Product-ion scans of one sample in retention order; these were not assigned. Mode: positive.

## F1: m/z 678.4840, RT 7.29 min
M/Z = 678.4821, 675.5295, 661.1688, 596.0909, 453.3409, 429.2403, 393.3221, 367.1368, 366.1347, 365.2307, 365.1381, 340.1207, 338.1091, 337.9826, 337.1064, 337.0658, 308.1537, 287.1973, 276.1527, 275.1656, 260.9801, 223.1429, 207.1409, 185.0458, 177.1108, 153.1286, 150.8637, 138.0953
height = 100, 9, 8, 8, 8, 7, 8, 17, 27, 7, 81, 8, 14, 8, 65, 8, 7, 7, 8, 9, 9, 9, 8, 8, 8, 8, 9, 9

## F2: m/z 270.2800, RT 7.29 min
M/Z = 270.2796, 268.1562, 229.2128, 210.0902, 209.1259, 200.2035, 158.9612, 158.1525, 126.1347
height = 100, 4, 4, 4, 4, 4, 6, 15, 6

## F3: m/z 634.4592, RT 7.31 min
M/Z = 634.4590, 632.5102, 631.5109, 629.7119, 613.4802, 613.2809, 550.3676, 538.4361, 496.2428, 493.8495, 489.3354, 462.7415, 400.3284, 380.3707, 369.1397, 365.1395, 311.2328, 283.2853, 271.3007, 270.2828, 269.9368, 231.0557, 215.1958, 179.9053, 177.0843, 153.9836, 107.0932, 98.0009
height = 100, 16, 7, 7, 6, 8, 7, 7, 9, 8, 7, 8, 9, 8, 10, 12, 7, 7, 7, 7, 7, 7, 7, 10, 10, 8, 9, 8

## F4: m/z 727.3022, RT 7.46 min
M/Z = 695.4714, 692.3195, 689.4631, 581.3532, 510.4229, 487.3231, 481.2762, 479.2500, 474.2922, 425.2498, 413.2850, 402.9982, 402.1924, 394.3677, 373.9878, 367.2016, 352.3586, 339.1048, 338.1063, 337.1044, 318.3053, 297.1753, 293.1752, 283.1478, 242.8006, 187.1343, 155.0611, 106.0362
height = 6, 6, 4, 8, 5, 6, 6, 5, 7, 5, 5, 6, 7, 7, 7, 6, 5, 12, 48, 100, 5, 5, 6, 6, 5, 6, 6, 7

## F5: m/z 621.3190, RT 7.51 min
M/Z = 621.3148, 619.4372, 619.2760, 618.7830, 618.2832, 617.8189, 616.4606, 603.4188, 600.3799, 512.2706, 511.3619, 444.2814, 417.1807, 414.1826, 400.1970, 283.2626, 275.1556, 272.1494, 252.0481, 247.9957, 180.9468, 177.0909, 155.0908, 132.0895, 123.0433, 121.1014, 111.0445, 105.0353
height = 100, 14, 9, 9, 12, 8, 8, 8, 8, 11, 9, 9, 12, 8, 10, 9, 7, 8, 8, 8, 8, 8, 8, 8, 9, 8, 7, 11

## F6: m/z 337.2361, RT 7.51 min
M/Z = 337.2344, 335.2612, 323.2264, 319.1927, 317.8868, 237.1702, 234.1182, 117.9604, 102.0934
height = 100, 15, 20, 16, 15, 19, 17, 19, 22

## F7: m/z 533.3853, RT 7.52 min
M/Z = 533.3843, 531.3663, 531.3228, 528.8528, 527.3464, 525.8729, 525.3718, 524.8682, 511.0185, 507.4893, 452.4236, 452.3877, 426.2589, 349.2156, 333.1676, 310.2805, 309.2787, 265.2568, 214.9567, 195.1772, 183.0874, 164.1532, 161.0944, 141.1123, 133.0900, 112.0820, 109.1025, 102.0693
height = 100, 9, 8, 6, 28, 12, 34, 39, 8, 7, 6, 10, 7, 6, 7, 20, 77, 8, 6, 6, 6, 6, 6, 28, 7, 6, 6, 6

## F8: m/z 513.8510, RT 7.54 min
M/Z = 513.8496, 511.8723, 511.7891, 511.3677, 511.2999, 510.9932, 510.4091, 510.3732, 506.3398, 506.0076, 505.8316, 505.3398, 504.3645, 503.8679, 503.7649, 503.3594, 502.8586, 481.3646, 446.3708, 435.3668, 311.2920, 310.2826, 309.2777, 257.2513, 211.1315, 210.1149, 177.0878, 133.0848
height = 100, 31, 6, 28, 6, 6, 7, 7, 10, 6, 18, 36, 9, 13, 6, 17, 23, 13, 6, 9, 8, 22, 80, 7, 7, 6, 9, 8

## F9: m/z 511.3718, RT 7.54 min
M/Z = 511.3707, 509.3472, 507.6593, 505.3353, 504.8856, 503.3570, 502.8528, 491.3383, 469.3685, 466.2722, 464.1483, 435.3605, 431.2691, 408.2798, 353.3121, 351.1912, 310.2793, 309.2777, 295.6909, 265.1685, 233.0728, 215.0528, 210.1275, 167.1471, 161.0928, 133.0860, 121.1016, 117.0896
height = 100, 15, 27, 41, 11, 61, 98, 21, 16, 10, 11, 15, 11, 11, 11, 10, 28, 85, 14, 10, 10, 10, 10, 13, 10, 26, 10, 10

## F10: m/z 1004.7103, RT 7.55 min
M/Z = 1004.7128, 1001.1135, 987.6736, 956.3805, 955.6182, 924.8072, 769.5143, 721.5034, 627.4086, 617.3593, 559.3005, 515.2719, 395.3591, 365.1393, 353.2976, 350.2715, 349.1486, 347.2528, 310.2863, 309.2790, 303.1377, 285.2025, 225.1013, 209.1277, 191.1042, 145.1289, 105.0353, 91.0545
height = 100, 7, 11, 7, 7, 7, 7, 9, 7, 7, 8, 7, 7, 8, 8, 8, 7, 7, 27, 79, 7, 7, 7, 6, 6, 9, 7, 7

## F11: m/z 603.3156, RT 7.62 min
M/Z = 603.3149, 547.3857, 523.3607, 500.3583, 499.3647, 484.3635, 483.4152, 483.3672, 440.3420, 436.3024, 435.3044, 411.3108, 395.3163, 393.2979, 391.2802, 389.2516, 383.2179, 365.1290, 347.2427, 303.2241, 287.1466, 277.2238, 240.0948, 239.0865, 215.8669, 195.0589, 151.0346, 142.9388
height = 100, 2, 2, 1, 4, 2, 2, 10, 1, 2, 3, 2, 2, 1, 2, 1, 2, 2, 2, 1, 3, 1, 1, 3, 1, 2, 3, 7

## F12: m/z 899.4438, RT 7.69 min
M/Z = 851.9111, 779.6471, 778.6614, 777.6492, 706.5721, 705.5701, 598.5005, 578.4859, 577.4825, 505.4080, 475.7815, 467.3609, 379.3230, 378.3167, 377.3159, 255.2400, 201.1741, 183.1604, 179.1548, 178.1501, 177.1471, 169.1522, 165.1431, 137.1381, 129.0970, 111.0792, 106.0710, 105.0680
height = 3, 3, 7, 17, 6, 12, 3, 14, 54, 3, 3, 3, 6, 18, 73, 4, 5, 4, 6, 14, 100, 3, 3, 3, 5, 10, 8, 29

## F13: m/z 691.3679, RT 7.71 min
M/Z = 691.3668, 688.4272, 611.4774, 591.4396, 590.4392, 589.4266, 587.4208, 572.4216, 571.4142, 450.3367, 439.3708, 392.2855, 341.3133, 301.1160, 283.1078, 273.1277, 265.1021, 264.2396, 243.1228, 237.0751, 234.1850, 195.0578, 193.0519, 183.1412, 171.0641, 155.0066, 142.9384, 141.1163
height = 100, 3, 3, 5, 7, 4, 3, 11, 36, 3, 3, 4, 2, 3, 4, 2, 6, 4, 4, 3, 3, 5, 3, 2, 2, 3, 5, 2

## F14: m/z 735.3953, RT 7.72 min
M/Z = 735.3935, 704.5041, 664.2856, 647.3408, 635.4547, 634.4545, 633.4596, 616.4451, 615.4429, 571.4088, 521.4100, 479.3325, 469.2910, 421.3022, 366.1240, 365.1348, 298.1734, 283.1781, 283.1145, 243.1290, 239.0854, 191.7700, 179.1779, 177.1027, 145.0164, 107.9653, 104.9925, 101.0954
height = 100, 3, 3, 3, 8, 11, 5, 12, 29, 4, 3, 3, 4, 3, 3, 5, 3, 4, 3, 4, 5, 4, 3, 4, 3, 3, 3, 3

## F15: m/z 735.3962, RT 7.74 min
M/Z = 735.3931, 733.5191, 733.4611, 682.3941, 655.4319, 637.4586, 635.4514, 634.4637, 633.4467, 616.4457, 615.4464, 611.4550, 572.4370, 571.4180, 495.1667, 463.2717, 366.1429, 337.1045, 310.3107, 308.1081, 252.0511, 239.0862, 236.2052, 233.1425, 215.1344, 173.1298, 151.1079, 133.1106
height = 100, 3, 4, 3, 4, 3, 5, 10, 5, 10, 27, 3, 3, 3, 4, 3, 3, 6, 3, 4, 3, 5, 3, 3, 4, 3, 3, 3

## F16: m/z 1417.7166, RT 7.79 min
M/Z = 1417.7039, 1414.7491, 1414.5273, 1413.7507, 1412.8229, 1279.7115, 1178.0016, 1145.6823, 945.4504, 908.1341, 668.8333, 644.4553, 571.2767, 559.3593, 457.2125, 442.2360, 402.2119, 401.2224, 378.1949, 377.1932, 323.1905, 274.1735, 202.1237, 201.1178, 181.1019, 177.0921, 121.0991, 117.0809
height = 100, 8, 4, 6, 5, 5, 4, 5, 6, 5, 4, 4, 4, 4, 6, 4, 4, 7, 4, 11, 4, 5, 5, 5, 5, 4, 4, 4

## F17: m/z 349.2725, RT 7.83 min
M/Z = 349.2722, 347.3137, 346.3120, 333.3053, 331.3010, 289.2764, 265.1429, 235.1992, 203.1737, 203.0406, 151.0968
height = 100, 10, 5, 7, 7, 7, 7, 7, 7, 7, 8

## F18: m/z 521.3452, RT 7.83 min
M/Z = 521.3436, 519.3626, 507.4157, 485.3763, 484.3746, 483.3652, 461.7280, 442.5186, 384.2033, 321.1777, 314.2766, 313.2728, 309.2801, 247.1446, 246.1409, 245.1366, 245.0984, 238.0252, 228.1286, 227.1289, 226.0957, 153.0350, 151.0736, 141.1163, 125.0962, 105.0312, 97.1053, 91.0526
height = 100, 9, 10, 7, 49, 65, 7, 9, 8, 10, 23, 36, 12, 12, 18, 16, 7, 10, 20, 49, 7, 7, 7, 9, 12, 7, 7, 7

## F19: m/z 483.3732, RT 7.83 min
M/Z = 483.3684, 481.3632, 480.4168, 480.3839, 463.7938, 453.0832, 445.7996, 445.3685, 436.3727, 435.3644, 431.3185, 339.1823, 276.8798, 249.2244, 239.2275, 239.1522, 228.1247, 227.1255, 197.1542, 189.1091, 171.1003, 141.0974, 125.0971, 122.0967, 109.1024, 107.0838, 107.0479, 95.0881
height = 100, 9, 3, 5, 3, 3, 3, 4, 3, 6, 3, 3, 3, 3, 4, 3, 3, 11, 3, 5, 5, 3, 4, 3, 5, 3, 3, 3

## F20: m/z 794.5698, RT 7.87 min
M/Z = 794.5685, 792.6257, 791.6165, 790.6202, 779.3629, 774.5856, 618.4118, 577.3011, 526.3110, 483.3892, 483.3324, 481.3456, 461.2954, 455.2188, 453.3626, 447.6613, 425.3560, 321.2194, 304.1320, 273.1671, 271.2677, 211.0970, 197.0314, 177.0895, 163.1052, 157.0979, 109.0983, 107.0870
height = 100, 4, 10, 13, 5, 6, 4, 5, 5, 4, 5, 4, 6, 4, 5, 4, 4, 4, 4, 5, 4, 5, 4, 4, 4, 4, 5, 4

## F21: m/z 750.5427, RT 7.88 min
M/Z = 750.5403, 747.5969, 747.4481, 746.5895, 746.4909, 732.9827, 669.3580, 637.3983, 502.6809, 475.2430, 385.2446, 375.2073, 367.1632, 365.1394, 353.2023, 335.9130, 330.1728, 321.2418, 316.2950, 314.3410, 249.1429, 245.1109, 215.1257, 198.8748, 177.1195, 168.1124, 119.0859, 99.0388
height = 100, 6, 3, 14, 3, 3, 3, 3, 3, 3, 3, 4, 3, 6, 3, 3, 4, 3, 3, 3, 3, 3, 3, 3, 3, 4, 3, 3

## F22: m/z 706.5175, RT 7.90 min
M/Z = 706.5153, 704.5585, 703.5606, 702.5622, 690.5620, 686.5465, 645.5154, 621.7733, 571.4524, 564.2555, 402.3713, 377.7650, 377.3311, 367.1427, 366.1392, 365.1339, 338.8161, 314.3043, 285.1923, 281.0439, 250.0349, 240.1310, 221.1394, 154.0895, 133.0876, 131.1041
height = 100, 2, 15, 9, 3, 3, 3, 3, 2, 3, 3, 3, 5, 3, 16, 16, 3, 3, 3, 3, 4, 3, 3, 3, 3, 3

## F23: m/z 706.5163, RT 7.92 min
M/Z = 706.5134, 704.4615, 704.1713, 703.5603, 702.5580, 685.5422, 625.9747, 551.3890, 483.3366, 454.3438, 438.3334, 428.3875, 387.2412, 368.1276, 366.1414, 365.1379, 331.1815, 316.3251, 315.3075, 298.2865, 234.0967, 223.0654, 214.1148, 175.1316, 163.0721, 161.1179, 156.9533, 139.0759
height = 100, 4, 4, 8, 6, 5, 4, 3, 5, 4, 3, 3, 3, 4, 5, 35, 4, 4, 4, 3, 5, 5, 3, 4, 7, 4, 4, 4

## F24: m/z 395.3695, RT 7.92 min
M/Z = 395.3661, 393.3571, 392.7934, 339.3251, 313.1998, 312.2891, 297.2589, 287.2745, 257.2257, 247.2415, 243.2126, 215.1781, 214.1661, 201.1640, 192.0728, 173.1270, 171.1160, 162.0809, 161.1319, 151.1469, 145.0997, 131.0846, 123.1145, 119.0859, 117.0701, 109.1040, 105.0710, 104.0594
height = 100, 10, 9, 8, 9, 8, 9, 8, 8, 8, 8, 9, 10, 12, 9, 9, 8, 9, 15, 9, 8, 10, 16, 10, 17, 10, 21, 9

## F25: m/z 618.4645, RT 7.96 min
M/Z = 618.4611, 616.4566, 615.5052, 615.4923, 599.4890, 598.4846, 574.4318, 563.5522, 560.9545, 557.8414, 500.3679, 480.3253, 351.2954, 323.0190, 313.2597, 309.1769, 308.2582, 267.9313, 227.1613, 191.0712, 150.1367, 150.0612, 141.1151, 137.0993, 133.0991, 131.0814, 119.0881, 103.0721
height = 100, 3, 3, 3, 2, 2, 2, 2, 2, 2, 2, 2, 2, 2, 2, 2, 2, 2, 2, 2, 2, 2, 2, 2, 2, 2, 2, 2

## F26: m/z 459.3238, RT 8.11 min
M/Z = 459.3224, 456.4680, 456.3234, 445.3965, 419.7566, 417.3038, 414.2915, 409.3328, 403.3889, 395.3204, 363.9508, 351.1574, 295.2381, 284.8096, 264.8419, 243.0947, 185.1321, 173.0068, 159.0802, 153.0940, 147.0007, 129.0700, 126.1055, 122.1011, 111.0821, 97.1014, 93.0689, 91.0506
height = 100, 7, 8, 9, 7, 7, 7, 6, 6, 7, 6, 7, 7, 8, 8, 8, 8, 7, 8, 7, 7, 7, 7, 6, 7, 8, 7, 7

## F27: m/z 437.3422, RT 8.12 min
M/Z = 437.3427, 435.3747, 435.3095, 390.2947, 332.2535, 315.1382, 285.1823, 260.1454, 235.2481, 229.1894, 228.1513, 219.1364, 207.1179, 199.1497, 197.1291, 196.8528, 185.1295, 183.1149, 175.1054, 172.1215, 163.1509, 161.1317, 159.1148, 142.1124, 135.1210, 133.1051, 119.0859, 107.0911
height = 100, 15, 9, 8, 6, 7, 6, 6, 7, 6, 6, 6, 6, 6, 9, 6, 12, 6, 6, 6, 7, 6, 7, 7, 7, 7, 6, 7

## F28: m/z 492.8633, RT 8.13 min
M/Z = 492.8600, 490.3807, 490.3688, 485.8491, 484.8516, 484.3505, 482.8736, 482.3712, 481.8752, 449.3856, 411.2097, 344.8781, 339.2446, 320.2199, 298.7419, 294.1870, 293.1716, 272.1909, 254.9921, 231.1938, 215.1519, 189.0292, 185.1366, 175.1317, 174.1595, 173.0984, 117.0938, 115.1101
height = 94, 34, 23, 33, 56, 100, 23, 49, 80, 28, 24, 26, 23, 24, 23, 28, 23, 24, 24, 30, 24, 28, 42, 22, 22, 22, 25, 35

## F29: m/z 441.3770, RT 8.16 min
M/Z = 441.3739, 360.2209, 317.2916, 315.2655, 283.2484, 279.2173, 262.1891, 256.1556, 247.2374, 242.2185, 240.2298, 221.2241, 191.1483, 187.0771, 177.1584, 161.1358, 159.1130, 157.1079, 149.0966, 147.1183, 135.1168, 135.0862, 133.1005, 124.1219, 121.1003, 121.0730, 109.1016, 93.0671
height = 100, 5, 4, 4, 4, 4, 4, 4, 4, 4, 4, 4, 4, 4, 4, 4, 4, 4, 12, 5, 10, 4, 5, 4, 8, 4, 4, 4

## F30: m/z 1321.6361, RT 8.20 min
M/Z = 1321.6277, 1319.6835, 1318.6753, 1317.6736, 1316.6648, 1200.6151, 1199.6160, 1090.2234, 1000.4995, 999.4973, 945.4319, 800.3666, 799.3919, 745.3382, 599.2888, 585.3193, 578.3127, 545.2417, 534.2409, 378.1968, 377.1945, 347.0600, 273.1704, 255.1584, 183.1026, 177.0922, 163.8984, 111.0445
height = 100, 4, 5, 7, 4, 3, 2, 2, 3, 3, 4, 3, 5, 4, 4, 2, 3, 2, 2, 5, 12, 2, 2, 3, 4, 7, 2, 2

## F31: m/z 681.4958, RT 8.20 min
M/Z = 681.4940, 679.5834, 679.4928, 679.4650, 603.4395, 543.3604, 531.8630, 405.3442, 399.3785, 397.1044, 368.1468, 367.1457, 366.1393, 365.1358, 364.2545, 349.7618, 338.1078, 337.1056, 336.4015, 333.1891, 316.1980, 286.1535, 229.0019, 204.1470, 199.1189, 177.0931, 133.0863, 111.0487
height = 8, 5, 5, 4, 5, 4, 4, 5, 5, 6, 5, 6, 19, 100, 5, 4, 15, 24, 4, 5, 5, 5, 4, 5, 5, 7, 5, 5

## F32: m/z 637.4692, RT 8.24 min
M/Z = 637.4680, 635.4398, 634.7758, 634.5101, 634.4752, 634.4281, 629.4506, 628.9601, 607.4154, 574.3604, 561.4114, 559.4133, 556.4448, 547.3395, 471.3829, 378.9486, 329.2955, 283.1144, 235.1566, 209.1199, 199.1301, 177.1159, 153.0867, 135.0976, 133.0839, 127.0810, 119.0881, 102.0693
height = 100, 30, 11, 9, 12, 17, 21, 9, 8, 8, 11, 9, 9, 8, 14, 8, 9, 8, 9, 14, 9, 12, 8, 9, 17, 8, 9, 15

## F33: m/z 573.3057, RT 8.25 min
M/Z = 573.3032, 571.4172, 564.9643, 553.4343, 539.9915, 470.3548, 469.3550, 453.3584, 449.3252, 411.3547, 338.1102, 337.1035, 318.3192, 317.2488, 307.1525, 301.2884, 300.2884, 293.1749, 280.2480, 239.0846, 225.2206, 221.1424, 217.1981, 202.1661, 175.1422, 144.9373, 142.9362, 136.9457
height = 100, 5, 3, 2, 2, 2, 2, 5, 2, 2, 3, 3, 2, 2, 2, 2, 2, 2, 2, 2, 2, 2, 2, 2, 2, 2, 4, 2

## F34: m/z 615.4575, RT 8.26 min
M/Z = 615.4511, 613.4399, 613.3969, 607.4373, 606.9401, 463.2502, 433.2945, 405.3482, 399.2919, 397.2509, 384.1760, 373.0806, 347.1526, 331.1671, 325.2597, 315.2617, 315.1523, 298.2831, 291.1868, 270.1587, 222.1399, 218.1809, 177.1132, 175.1343, 149.1419, 144.0745, 135.1184, 133.0865
height = 100, 9, 6, 12, 22, 7, 7, 12, 6, 8, 6, 6, 7, 7, 8, 6, 7, 6, 6, 6, 7, 7, 7, 6, 6, 6, 7, 6

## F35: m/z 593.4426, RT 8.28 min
M/Z = 593.4453, 591.4324, 585.4222, 584.9228, 573.4312, 554.4885, 515.3923, 510.4419, 445.3586, 420.3433, 377.8151, 332.1155, 307.1454, 299.3151, 298.3086, 251.1805, 215.1389, 209.0796, 177.1125, 161.0977, 146.0909, 141.1232, 134.0872, 133.0853, 129.0677, 127.1100, 124.0834, 109.0629
height = 100, 11, 13, 16, 9, 9, 15, 11, 9, 8, 10, 9, 8, 14, 67, 8, 13, 8, 24, 8, 9, 10, 8, 29, 9, 8, 8, 10

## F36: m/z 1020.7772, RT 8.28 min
M/Z = 1020.7765, 1017.4937, 1011.3930, 914.5861, 652.4392, 598.3689, 574.3057, 573.3360, 537.2227, 531.3813, 512.2070, 489.2775, 450.3194, 449.3157, 392.2693, 371.2355, 365.1314, 353.3217, 350.2191, 345.2841, 337.1127, 240.0909, 231.1930, 173.1521, 168.1097, 162.1416, 115.1109, 105.0352
height = 100, 9, 5, 5, 6, 6, 6, 6, 6, 6, 6, 5, 5, 5, 7, 6, 6, 6, 5, 6, 5, 6, 10, 9, 5, 5, 8, 6

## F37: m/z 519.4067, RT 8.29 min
M/Z = 519.4047, 513.8671, 513.3642, 512.8958, 511.8934, 511.3953, 510.8926, 503.4112, 479.4714, 443.8369, 388.2865, 387.2741, 327.7637, 299.2429, 298.7414, 272.1965, 270.2272, 251.1837, 250.2015, 243.1691, 241.1965, 231.1971, 230.0742, 214.1498, 177.0894, 175.1358, 173.1546, 117.0926
height = 68, 45, 23, 9, 14, 100, 65, 9, 9, 9, 9, 9, 9, 9, 10, 14, 9, 14, 9, 9, 10, 15, 9, 9, 9, 12, 65, 15

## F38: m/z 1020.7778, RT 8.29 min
M/Z = 1020.7719, 840.3466, 685.4771, 671.4065, 658.3539, 589.5306, 573.3027, 536.1265, 487.3092, 450.3363, 449.3223, 382.2570, 363.2684, 317.1708, 296.8767, 291.2148, 289.2342, 277.1046, 262.2242, 243.1660, 233.1758, 231.1958, 223.1633, 175.1605, 173.1571, 165.1275, 111.0800, 109.1024
height = 100, 4, 4, 4, 4, 4, 4, 4, 4, 5, 7, 4, 5, 4, 4, 7, 8, 4, 4, 6, 4, 9, 5, 6, 4, 4, 5, 4

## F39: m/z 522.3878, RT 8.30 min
M/Z = 522.3859, 520.4025, 519.9108, 519.4044, 514.3707, 513.8712, 513.3694, 511.8944, 511.3942, 510.8899, 487.3335, 479.3800, 479.3430, 387.2673, 369.2767, 350.2577, 309.2152, 301.7191, 299.2487, 289.2417, 272.1975, 269.7183, 233.1709, 231.1967, 214.1563, 185.1340, 173.1531, 117.0826
height = 100, 26, 34, 36, 32, 26, 61, 32, 70, 43, 17, 13, 17, 13, 13, 15, 13, 16, 16, 16, 37, 23, 17, 25, 34, 15, 54, 12

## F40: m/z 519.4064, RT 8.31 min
M/Z = 519.4038, 516.3853, 514.3704, 513.8671, 513.3711, 511.8913, 511.3936, 510.8902, 502.3867, 473.3612, 467.8318, 330.2414, 328.2572, 299.7354, 298.7293, 272.1995, 270.7080, 269.7134, 243.1751, 233.1759, 231.1942, 214.1579, 203.1652, 177.0894, 174.1547, 173.1537, 117.0911, 115.1114
height = 100, 12, 24, 38, 46, 26, 85, 90, 9, 14, 9, 10, 14, 14, 9, 9, 9, 11, 15, 17, 28, 11, 9, 14, 9, 34, 19, 18

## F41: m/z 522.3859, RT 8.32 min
M/Z = 522.3826, 520.4614, 520.4070, 519.9047, 519.4078, 514.8804, 514.8295, 514.3710, 513.8721, 513.3704, 511.8915, 511.3939, 510.8891, 481.3691, 357.2907, 356.7798, 347.2809, 301.2198, 295.2289, 272.1989, 269.7196, 233.1721, 231.1936, 214.1527, 175.1316, 173.1537, 117.0895, 115.1123
height = 92, 10, 25, 68, 26, 12, 13, 17, 62, 57, 36, 71, 100, 13, 12, 16, 17, 32, 13, 16, 16, 18, 32, 17, 13, 33, 13, 14

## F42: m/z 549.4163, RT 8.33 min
M/Z = 549.4145, 547.4241, 547.3792, 543.8768, 543.3796, 541.9106, 541.4001, 540.9009, 539.4968, 536.9867, 535.5098, 531.4172, 528.4751, 527.9860, 511.3980, 472.3681, 471.3648, 466.4084, 443.8369, 340.2193, 337.1073, 304.6938, 246.1413, 227.1244, 219.1304, 155.1006, 124.0797, 119.9531
height = 100, 9, 10, 11, 9, 10, 35, 22, 7, 11, 8, 8, 6, 6, 11, 10, 22, 12, 6, 7, 8, 7, 6, 11, 7, 7, 7, 7

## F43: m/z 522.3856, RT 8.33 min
M/Z = 522.3833, 520.4012, 519.9023, 519.4045, 514.3730, 513.8703, 513.3682, 512.3997, 511.8893, 511.3899, 510.8893, 301.2172, 290.2386, 289.2380, 272.1983, 269.7186, 243.1778, 233.1717, 231.1974, 214.1543, 201.1778, 191.1689, 185.1349, 174.1560, 173.1533, 117.0889, 115.1123, 113.0607
height = 90, 31, 32, 42, 19, 53, 27, 15, 14, 49, 100, 16, 14, 12, 18, 39, 22, 11, 21, 20, 11, 12, 20, 13, 57, 14, 24, 11

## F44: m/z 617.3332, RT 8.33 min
M/Z = 617.3273, 597.4550, 580.4612, 575.3135, 513.3771, 497.3794, 428.3546, 427.3596, 405.3561, 365.1885, 363.3026, 322.1511, 320.1771, 290.2781, 254.1386, 242.1687, 237.0674, 213.1210, 195.0631, 185.1267, 177.1555, 177.1105, 161.0574, 158.9573, 157.0953, 151.0345, 107.0808, 99.9392
height = 100, 8, 7, 7, 8, 9, 7, 10, 7, 7, 7, 7, 8, 8, 6, 6, 9, 7, 6, 8, 7, 6, 8, 9, 8, 9, 8, 7

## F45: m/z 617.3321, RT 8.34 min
M/Z = 617.3289, 615.4919, 615.4537, 615.3646, 597.5250, 596.8914, 596.5240, 538.4647, 538.2832, 537.4331, 497.3879, 438.3500, 364.7896, 333.1455, 324.1912, 313.1787, 281.2440, 269.2476, 260.2383, 221.1394, 209.0825, 165.1633, 153.0891, 143.0858, 141.1091, 137.1365, 127.0742, 125.0672
height = 100, 7, 10, 6, 5, 4, 7, 7, 4, 4, 7, 5, 4, 4, 4, 4, 4, 4, 4, 6, 5, 4, 5, 4, 5, 4, 5, 4

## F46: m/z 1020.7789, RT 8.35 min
M/Z = 1020.7714, 1018.7512, 1018.5208, 1018.0308, 1005.7546, 848.4294, 705.3694, 641.3111, 599.2691, 548.2979, 465.3322, 463.3645, 433.2861, 401.2214, 371.1666, 369.2233, 365.1315, 352.9930, 347.2747, 345.1217, 255.1539, 231.1978, 201.1186, 173.1520, 128.0803, 123.0807, 115.1100, 111.0444
height = 100, 8, 11, 7, 6, 6, 8, 7, 7, 7, 7, 6, 8, 9, 7, 6, 7, 7, 6, 8, 7, 8, 13, 10, 9, 8, 8, 7

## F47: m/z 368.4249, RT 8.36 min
M/Z = 368.4255, 366.4131, 366.1379, 351.2023, 336.3285, 326.3368, 308.1534, 268.2666, 232.2175, 219.9760, 219.0196, 195.1104, 189.0510, 188.1636, 175.1527, 158.9574, 155.0536, 141.1139, 109.1045, 99.9750
height = 100, 6, 45, 5, 5, 4, 6, 5, 5, 5, 5, 6, 8, 5, 5, 6, 6, 6, 5, 5

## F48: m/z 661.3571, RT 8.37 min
M/Z = 661.3560, 659.3494, 657.4719, 618.9310, 542.4107, 541.4119, 407.3642, 405.2841, 385.2680, 378.7821, 341.2984, 295.2314, 277.1908, 261.2143, 243.1155, 239.0872, 234.1880, 221.0744, 215.1431, 214.1527, 195.0557, 179.1353, 149.0424, 142.9371, 121.0401, 117.0960, 105.0353, 101.9086
height = 100, 5, 5, 7, 11, 16, 5, 6, 5, 5, 5, 5, 6, 5, 7, 8, 5, 8, 5, 5, 6, 5, 5, 5, 5, 5, 5, 6

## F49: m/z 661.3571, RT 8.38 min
M/Z = 661.3551, 659.4738, 658.5023, 632.9437, 581.3928, 557.4026, 543.4136, 542.4126, 541.4008, 537.3890, 483.8440, 415.8148, 379.1344, 327.1359, 301.0366, 287.1454, 272.1887, 265.1017, 261.2080, 239.0860, 237.0691, 236.1241, 231.1613, 215.1257, 199.0953, 197.1151, 151.0321, 119.0078
height = 100, 4, 3, 4, 5, 7, 3, 10, 20, 4, 3, 4, 3, 4, 3, 3, 4, 6, 4, 6, 4, 3, 3, 4, 3, 3, 3, 5

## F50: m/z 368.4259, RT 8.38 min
M/Z = 368.4254, 366.7101, 366.4093, 366.3751, 366.2042, 366.1388, 352.3606, 333.2073, 331.2685, 243.0972, 229.8814, 207.2123, 199.9586, 133.9515, 111.1178
height = 100, 4, 3, 3, 3, 33, 9, 4, 4, 3, 4, 4, 3, 3, 4

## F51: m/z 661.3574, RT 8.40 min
M/Z = 661.3567, 659.4844, 659.4423, 658.4939, 624.4240, 623.4930, 582.4283, 581.4583, 581.3962, 568.8226, 551.4080, 542.4113, 541.4056, 497.3887, 453.3483, 415.8270, 353.2136, 333.3035, 287.1508, 265.1014, 263.1654, 239.0876, 232.1994, 231.1916, 221.0833, 199.1441, 175.1343, 142.9361
height = 100, 2, 3, 3, 2, 3, 3, 2, 3, 3, 3, 7, 21, 4, 3, 3, 3, 3, 3, 4, 2, 5, 3, 3, 3, 3, 3, 5

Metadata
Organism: Homo sapiens
Acquired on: maXis
Run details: material: skin swab
Study: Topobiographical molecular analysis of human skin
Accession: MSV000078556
